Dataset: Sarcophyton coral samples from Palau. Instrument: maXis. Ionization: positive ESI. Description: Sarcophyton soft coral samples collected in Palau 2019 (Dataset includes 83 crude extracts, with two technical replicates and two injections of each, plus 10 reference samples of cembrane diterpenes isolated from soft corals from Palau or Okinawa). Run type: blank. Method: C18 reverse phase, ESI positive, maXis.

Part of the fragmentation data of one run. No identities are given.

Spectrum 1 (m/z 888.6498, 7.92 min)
104.076 54
184.052 28
264.253 6
350.031 7
368.040 12
482.356 25
500.485 6
501.480 6
502.496 8
510.389 24
518.489 14
520.505 33
521.506 9
701.612 10
702.630 8
818.599 7
870.635 8
888.651 100

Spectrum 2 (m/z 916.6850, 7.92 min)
104.076 25
105.077 4
184.054 16
350.034 4
492.378 4
510.387 51
511.390 12
530.526 5
548.535 9
572.342 8
587.548 5
655.574 7
656.580 4
898.670 8
899.688 5
913.744 6
914.666 7
916.681 100

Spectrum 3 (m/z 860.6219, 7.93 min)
86.060 4
104.076 58
147.017 3
184.052 29
185.054 3
379.266 5
381.298 3
482.356 58
483.357 17
544.311 14
656.586 4
725.599 4
790.576 4
794.599 4
842.607 12
843.616 11
857.675 7
860.620 100

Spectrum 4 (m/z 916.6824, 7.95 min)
104.077 41
184.053 19
305.968 4
368.047 5
381.295 3
492.374 4
510.387 48
511.398 18
547.524 4
548.540 13
549.539 6
572.347 7
573.344 4
655.568 7
898.661 3
899.680 7
914.645 4
916.682 100

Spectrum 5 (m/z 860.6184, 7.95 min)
86.063 9
104.077 60
124.972 4
184.051 26
365.265 4
379.250 4
381.294 5
405.276 5
464.345 7
482.356 57
483.356 9
484.361 5
544.319 10
673.583 4
790.576 4
842.614 6
844.597 4
860.621 100

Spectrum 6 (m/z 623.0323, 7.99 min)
289.931 5
331.944 10
351.950 6
353.947 4
393.964 18
413.970 12
415.967 11
455.983 17
457.979 5
475.989 18
477.985 31
478.984 4
540.004 79
541.007 9
558.015 28
623.032 100

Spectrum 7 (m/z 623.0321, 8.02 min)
289.930 6
331.943 12
351.950 9
353.944 4
373.955 4
393.963 18
395.958 4
413.971 13
415.966 13
455.982 17
457.978 6
475.990 21
477.985 33
478.983 4
540.004 81
541.007 9
558.015 27
623.032 100

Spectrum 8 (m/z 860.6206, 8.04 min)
86.064 6
104.076 48
184.052 38
354.329 4
405.268 5
464.340 5
465.346 4
482.356 53
483.364 22
544.318 6
562.335 5
731.492 5
790.579 6
791.585 6
842.616 9
843.612 5
858.588 5
860.617 100

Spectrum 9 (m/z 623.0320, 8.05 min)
269.923 4
287.933 4
289.931 5
331.943 9
351.950 6
353.945 4
393.963 20
413.970 11
415.965 11
455.982 17
457.979 6
475.989 20
477.985 32
478.983 4
540.004 83
541.007 9
558.015 24
623.032 100

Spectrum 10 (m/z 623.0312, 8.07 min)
269.921 4
289.930 6
331.943 9
351.950 7
353.946 4
373.956 4
393.962 19
395.960 4
413.971 10
415.965 11
455.982 15
457.978 6
475.989 19
477.985 32
540.003 84
541.006 8
558.015 29
623.032 100

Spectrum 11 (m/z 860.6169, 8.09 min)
104.076 57
184.053 33
259.154 5
339.190 5
465.342 4
482.359 74
483.364 12
544.308 8
673.584 3
731.497 8
732.507 5
790.590 7
794.610 5
842.612 8
857.695 4
858.569 5
858.686 4
860.621 100

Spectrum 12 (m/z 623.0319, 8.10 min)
269.922 4
289.931 5
291.926 4
331.942 10
333.939 4
351.951 8
353.946 4
393.963 19
413.970 11
415.966 11
455.983 15
457.981 5
475.989 18
477.985 30
540.004 84
541.007 9
558.014 29
623.031 100

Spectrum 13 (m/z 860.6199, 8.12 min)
104.076 53
105.080 14
184.053 39
283.001 5
352.316 5
361.274 3
464.341 5
465.363 7
482.358 53
483.362 15
544.307 8
655.564 4
675.664 4
790.574 4
842.625 7
843.606 6
857.685 5
860.619 100

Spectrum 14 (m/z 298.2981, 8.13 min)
81.037 5
95.055 5
119.057 7
122.078 5
123.055 8
133.073 8
157.077 10
159.094 6
161.072 12
171.061 5
171.094 6
175.090 7
181.083 9
184.869 7
197.109 7
240.147 5
254.267 13
298.298 100

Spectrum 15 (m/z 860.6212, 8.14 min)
104.076 37
166.038 4
184.052 30
200.929 3
464.344 12
482.356 50
483.358 14
484.360 5
544.277 4
544.308 8
731.494 3
790.579 3
791.602 4
842.607 7
843.620 4
857.685 3
857.734 3
860.617 100

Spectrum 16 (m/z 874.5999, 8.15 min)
71.050 7
85.068 6
120.938 9
146.957 6
154.985 6
184.052 24
207.979 100
429.267 6
496.340 5
667.603 25
668.607 7
685.614 18
686.625 15
689.585 11
745.594 6
787.568 16
788.565 7
874.597 37

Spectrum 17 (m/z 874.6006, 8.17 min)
113.104 7
120.938 8
184.052 18
207.980 100
301.200 5
446.333 5
587.552 5
667.604 27
668.607 26
669.607 5
685.621 8
686.620 12
687.620 10
689.581 15
787.565 10
788.566 5
872.596 5
874.598 68

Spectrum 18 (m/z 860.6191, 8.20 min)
86.063 12
104.076 69
124.971 5
184.053 54
200.936 5
346.773 4
405.273 7
464.349 10
482.357 82
483.314 4
483.361 22
484.366 6
544.315 15
673.575 5
731.512 8
791.590 6
842.608 17
860.619 100

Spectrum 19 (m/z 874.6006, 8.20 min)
85.068 10
109.987 6
113.104 10
120.938 9
184.055 10
189.971 6
207.979 100
667.604 23
668.607 12
685.619 16
686.618 20
689.595 15
690.595 6
745.581 6
787.561 24
788.569 8
872.591 6
874.602 43

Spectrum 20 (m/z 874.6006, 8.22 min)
71.049 6
85.068 6
120.937 16
127.122 7
184.052 23
207.979 100
208.981 6
359.288 6
360.287 6
667.604 23
668.611 15
686.617 15
689.591 14
759.521 7
787.564 14
788.572 7
872.621 8
874.600 42

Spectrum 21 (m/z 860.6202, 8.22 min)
86.063 4
104.077 46
146.956 5
184.052 48
405.273 5
464.348 9
482.356 52
483.357 11
544.320 9
545.319 8
562.327 5
673.577 6
732.495 5
790.591 7
842.616 13
843.618 6
858.671 4
860.620 100

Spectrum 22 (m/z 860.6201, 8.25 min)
85.065 4
86.063 4
104.077 46
184.052 26
185.053 5
464.357 4
482.355 43
483.363 26
510.392 4
544.318 6
674.596 6
731.508 4
790.572 6
842.615 10
843.608 8
856.657 3
858.613 3
860.619 100

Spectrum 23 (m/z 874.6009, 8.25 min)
184.053 18
207.979 100
471.326 4
496.369 5
667.607 35
685.615 10
686.616 15
687.612 6
689.593 10
690.593 7
745.575 8
787.562 16
788.569 7
872.615 5
874.598 50

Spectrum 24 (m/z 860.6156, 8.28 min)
104.077 58
105.079 7
184.052 29
185.054 7
464.346 18
482.357 59
483.364 20
484.362 5
544.317 11
562.324 7
732.505 5
790.555 6
842.607 14
843.601 9
856.674 6
857.688 8
858.677 6
860.623 100

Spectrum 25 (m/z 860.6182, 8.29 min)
104.076 63
105.080 10
124.970 7
184.052 49
398.270 4
464.343 5
482.358 62
483.362 21
544.315 14
562.318 5
607.495 5
673.572 4
731.504 5
790.574 8
842.610 8
843.612 8
857.664 6
860.618 100

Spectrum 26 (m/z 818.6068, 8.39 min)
99.085 8
113.106 8
128.114 6
146.956 17
184.053 87
184.866 9
339.186 7
383.364 6
613.550 15
624.575 9
635.537 30
636.541 24
759.531 100
760.539 37
761.544 25
762.563 17
816.647 7
818.611 57

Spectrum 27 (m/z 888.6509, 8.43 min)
104.076 58
184.052 33
207.977 11
368.039 7
375.279 7
482.356 28
483.362 12
502.496 14
510.389 29
511.388 10
518.486 9
520.511 26
701.608 27
702.615 13
759.525 7
870.639 11
886.629 12
888.648 100

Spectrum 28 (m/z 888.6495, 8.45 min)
104.076 60
184.053 26
207.978 9
264.252 6
368.044 11
482.354 33
483.358 7
500.481 7
510.390 20
518.489 8
520.502 16
521.506 7
572.353 8
701.608 22
702.622 11
870.641 13
886.618 11
888.654 100

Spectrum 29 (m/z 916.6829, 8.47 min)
104.077 55
154.986 5
184.052 25
305.968 15
346.775 5
510.387 62
511.391 17
548.538 12
549.534 5
580.268 5
625.217 6
639.288 6
885.565 5
898.671 10
899.693 7
912.727 10
914.624 6
916.680 100

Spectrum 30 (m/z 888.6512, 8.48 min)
104.076 46
184.052 33
207.978 7
464.348 7
482.357 26
483.359 11
502.503 7
510.383 23
518.492 9
520.505 18
521.510 8
544.313 10
701.613 19
702.616 10
818.612 7
870.661 7
886.640 6
888.648 100

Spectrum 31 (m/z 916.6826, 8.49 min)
104.077 61
105.083 5
184.054 43
185.054 7
305.971 12
368.038 5
492.379 5
510.386 59
511.393 21
529.525 5
548.536 8
639.283 6
655.567 7
831.531 5
898.696 6
912.717 5
914.616 5
916.682 100

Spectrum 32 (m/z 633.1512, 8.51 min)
71.050 1
90.942 1
158.940 1
184.870 2
223.048 1
225.025 1
284.804 1
293.160 1
301.042 1
319.180 1
355.061 1
357.063 1
361.015 1
372.091 1
373.087 1
377.293 1
631.460 1
633.150 100

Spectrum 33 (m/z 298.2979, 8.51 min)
71.051 6
81.036 7
107.054 8
119.058 12
121.042 6
133.040 6
133.075 10
142.056 7
145.079 9
159.094 13
161.073 11
173.076 6
184.102 6
184.868 9
185.867 6
213.105 6
254.267 16
298.298 100

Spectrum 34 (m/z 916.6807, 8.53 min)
104.076 47
184.051 20
207.980 6
305.966 8
492.380 8
510.387 39
511.391 15
548.533 7
572.345 12
579.253 5
608.257 4
625.225 5
831.521 4
899.683 5
912.725 8
913.741 11
914.628 6
916.684 100

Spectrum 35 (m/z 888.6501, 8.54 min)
104.077 39
184.052 41
207.978 6
368.042 13
413.298 8
482.356 23
502.493 10
510.388 26
518.492 6
520.502 8
521.513 7
683.589 7
701.612 13
702.615 10
819.622 6
870.642 12
886.628 7
888.650 100

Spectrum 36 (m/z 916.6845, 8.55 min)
104.076 55
184.052 40
305.966 9
510.388 58
511.387 22
512.396 5
548.544 10
572.343 12
625.227 7
639.287 5
827.560 7
898.675 11
899.667 11
912.733 9
913.736 8
914.619 8
914.669 7
916.681 100

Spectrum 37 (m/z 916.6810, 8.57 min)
104.077 62
184.053 39
305.970 12
510.390 60
511.391 21
572.340 10
573.351 9
625.216 9
639.284 6
655.563 7
831.552 5
898.680 10
899.670 7
912.725 10
913.743 13
914.608 6
914.666 7
916.683 100

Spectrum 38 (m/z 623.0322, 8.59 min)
269.924 4
289.930 5
329.948 4
331.943 9
351.953 6
353.945 4
393.963 20
395.960 4
413.970 11
415.966 12
455.982 16
457.979 6
475.990 18
477.985 30
540.004 84
541.008 10
558.015 26
623.031 100

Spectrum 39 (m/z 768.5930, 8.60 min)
184.052 100
185.055 9
709.516 10
710.519 5
768.591 14

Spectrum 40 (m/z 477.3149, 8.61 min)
95.052 7
149.106 5
153.028 6
158.950 6
184.868 19
339.182 10
363.161 6
365.187 29
366.186 5
417.281 5
475.251 5
475.405 6
477.315 100

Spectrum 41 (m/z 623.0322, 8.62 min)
289.931 5
290.915 5
331.943 9
351.952 7
352.937 4
353.946 4
393.963 19
413.971 12
415.966 10
455.984 16
457.977 6
475.990 16
477.985 31
478.983 4
540.004 88
541.006 10
558.016 28
623.032 100

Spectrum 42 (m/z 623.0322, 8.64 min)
289.931 4
290.915 4
331.943 8
351.952 6
393.963 18
413.970 11
415.966 10
455.983 12
457.978 5
475.991 17
477.986 30
540.004 83
541.007 9
558.014 26
559.019 4
623.032 100

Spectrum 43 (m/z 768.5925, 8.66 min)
146.955 4
184.052 100
185.053 5
563.539 5
709.520 12
768.590 11

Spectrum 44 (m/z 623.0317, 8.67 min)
289.930 6
290.915 4
291.927 4
329.949 4
331.944 11
351.950 6
393.963 17
413.971 12
415.965 9
455.983 16
457.977 5
475.989 17
477.985 29
478.986 4
540.004 79
541.008 9
558.016 24
623.032 100

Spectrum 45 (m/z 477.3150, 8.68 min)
125.033 10
135.018 5
153.030 60
154.035 5
171.042 43
172.048 3
184.867 3
305.157 10
365.183 24
366.189 3
417.292 8
418.293 6
477.313 100

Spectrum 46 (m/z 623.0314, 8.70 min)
289.929 5
329.948 4
331.944 8
351.950 6
393.963 16
413.971 11
415.967 11
455.981 14
457.977 5
475.990 18
477.985 30
540.004 80
541.006 10
558.015 27
623.032 100

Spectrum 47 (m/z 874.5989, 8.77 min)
120.938 12
184.055 6
207.979 100
667.604 22
668.604 12
685.611 4
686.612 11
689.589 11
690.588 7
787.568 8
872.615 4
874.601 47

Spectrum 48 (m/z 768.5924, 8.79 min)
184.052 100
709.513 12
710.515 4
768.589 10

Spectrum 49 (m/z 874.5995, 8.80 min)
85.069 4
120.938 8
184.053 8
207.980 100
219.083 25
259.154 31
260.156 7
429.272 5
667.606 26
668.613 18
685.615 8
686.616 14
687.630 4
689.580 10
745.577 7
787.565 12
872.588 5
874.598 48

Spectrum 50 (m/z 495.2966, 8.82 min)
119.058 6
184.051 10
184.867 16
199.015 5
285.763 5
325.208 8
346.777 6
495.297 100

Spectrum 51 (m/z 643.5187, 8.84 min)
95.051 5
184.868 5
256.247 6
262.239 65
263.240 11
264.254 11
265.256 7
280.250 20
281.253 9
334.299 6
500.481 79
501.482 31
502.496 20
503.499 7
518.491 100
519.494 31
520.503 20
522.520 6

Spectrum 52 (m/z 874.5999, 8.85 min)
120.937 7
184.052 9
207.979 100
208.981 5
219.081 6
259.153 17
359.288 5
667.604 25
668.612 13
685.621 11
686.615 14
687.623 7
689.584 9
787.564 16
788.563 7
871.648 5
872.593 6
874.598 41

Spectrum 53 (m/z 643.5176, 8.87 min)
95.053 5
184.872 7
245.208 6
256.245 4
262.237 57
263.240 9
264.250 13
280.249 23
281.256 6
334.299 5
500.479 100
501.483 29
502.493 20
518.490 96
519.494 44
520.503 26
522.521 6
625.507 7

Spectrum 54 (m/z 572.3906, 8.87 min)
184.868 2
202.103 9
220.116 4
248.111 20
249.116 4
266.122 8
288.110 2
289.115 2
346.779 3
348.131 6
399.233 2
400.239 13
401.242 4
460.263 19
461.259 3
512.368 12
513.365 3
572.392 100

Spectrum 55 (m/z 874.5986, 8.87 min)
184.051 13
207.979 100
208.983 10
219.082 11
259.155 18
667.606 45
668.607 20
685.617 12
686.617 17
687.623 8
689.588 11
707.602 9
745.579 11
787.573 7
788.585 10
871.623 7
872.581 7
874.600 51

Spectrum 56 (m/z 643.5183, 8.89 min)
262.238 71
263.242 17
264.256 4
280.251 25
281.255 6
477.314 5
500.480 100
501.481 35
502.494 11
518.489 100
519.495 33
520.506 19
521.509 6
522.522 6
625.500 6

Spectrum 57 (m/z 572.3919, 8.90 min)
184.867 4
202.103 12
230.096 3
248.110 15
249.114 4
266.122 19
267.126 6
288.103 3
317.164 4
346.784 5
348.132 5
400.240 14
401.244 3
460.262 20
461.265 5
512.369 19
513.367 6
572.390 100

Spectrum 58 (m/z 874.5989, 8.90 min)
120.937 6
184.051 13
207.979 100
667.605 33
668.612 20
669.611 5
685.610 9
686.618 15
689.598 7
690.586 5
745.587 4
787.568 13
788.566 6
871.636 6
872.595 4
874.598 46

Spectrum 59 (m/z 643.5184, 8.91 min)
95.055 4
126.002 4
245.210 6
262.238 78
263.240 17
264.252 8
280.250 36
281.254 5
500.479 98
501.485 39
502.492 15
518.491 100
519.492 32
520.505 18
521.509 4

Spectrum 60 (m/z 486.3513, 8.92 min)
184.867 10
262.087 5
284.801 8
355.224 5
374.220 29
375.224 10
486.351 100

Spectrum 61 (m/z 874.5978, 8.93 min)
113.102 5
120.938 7
207.979 100
259.152 7
359.285 6
667.602 25
668.609 15
685.616 9
686.618 11
687.622 4
689.590 8
690.589 5
787.566 9
874.600 36

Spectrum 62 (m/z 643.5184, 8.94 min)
133.074 5
256.250 5
262.238 75
263.243 10
264.253 7
280.250 25
281.253 5
334.299 4
500.479 100
501.484 34
502.491 10
518.490 93
519.494 38
520.501 12
625.502 4

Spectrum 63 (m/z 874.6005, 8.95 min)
109.992 4
120.938 7
184.054 6
207.979 100
667.604 26
668.608 14
685.617 10
686.617 15
687.622 7
689.587 6
690.587 4
787.568 11
788.571 6
871.619 4
872.623 5
874.600 40

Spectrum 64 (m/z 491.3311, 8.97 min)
123.014 2
181.066 2
184.048 3
184.867 12
252.862 2
267.069 4
284.800 2
321.115 3
377.173 3
379.201 30
380.204 6
489.319 3
491.331 100

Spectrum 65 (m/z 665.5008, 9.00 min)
129.976 19
147.988 81
184.866 19
284.801 17
300.274 6
495.249 6
500.475 7
538.520 13
539.514 10
540.475 79
541.478 27
542.482 6
558.484 91
559.484 35
560.482 9
622.025 27
663.443 6
665.503 100

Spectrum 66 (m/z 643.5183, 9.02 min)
95.053 5
256.249 5
262.238 80
263.240 15
280.250 26
500.479 94
501.482 37
502.487 9
518.491 100
519.493 35
520.499 9

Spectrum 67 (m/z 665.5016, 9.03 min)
129.977 9
147.988 100
148.995 7
184.868 10
284.805 15
300.274 9
357.185 7
495.270 12
538.519 30
539.527 10
540.473 88
541.479 41
551.337 9
558.485 95
559.490 43
622.028 22
663.456 9
665.500 88

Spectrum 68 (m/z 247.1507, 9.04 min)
124.060 100
135.943 12
136.044 6
148.062 30

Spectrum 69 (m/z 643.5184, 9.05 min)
256.247 5
262.238 73
263.240 14
280.250 25
281.254 4
334.301 4
500.481 89
501.482 37
502.490 7
518.491 100
519.494 39
520.500 8

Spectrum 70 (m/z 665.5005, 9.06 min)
129.976 22
147.988 65
184.865 8
226.931 7
284.802 7
357.200 9
446.708 9
495.268 10
538.514 31
540.473 95
541.470 28
542.495 7
558.485 88
559.484 28
560.494 8
622.027 38
663.478 9
665.501 100

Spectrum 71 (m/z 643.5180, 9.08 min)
256.251 4
262.238 67
263.241 13
280.251 23
281.255 4
500.479 100
501.483 32
502.489 9
518.491 91
519.494 35
520.499 8

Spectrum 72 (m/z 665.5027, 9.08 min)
105.038 5
129.977 11
147.988 76
184.868 12
284.793 7
349.155 6
446.702 5
538.521 18
539.530 9
540.473 100
541.476 33
542.478 10
551.322 8
558.483 90
559.490 34
560.490 17
622.024 29
665.501 91

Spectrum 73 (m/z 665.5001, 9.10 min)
101.940 8
129.977 22
147.989 97
184.868 7
285.795 5
359.036 7
414.774 8
538.514 22
539.515 6
540.475 71
541.482 24
542.482 13
558.485 95
559.489 45
561.499 9
622.030 39
623.026 8
665.498 100

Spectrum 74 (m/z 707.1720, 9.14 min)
129.024 1
184.867 2
185.872 1
282.273 1
283.033 1
284.994 1
286.989 1
301.042 1
302.049 1
339.193 1
355.061 2
357.058 3
358.063 1
361.023 1
389.182 1
447.703 1
551.337 1
707.170 100
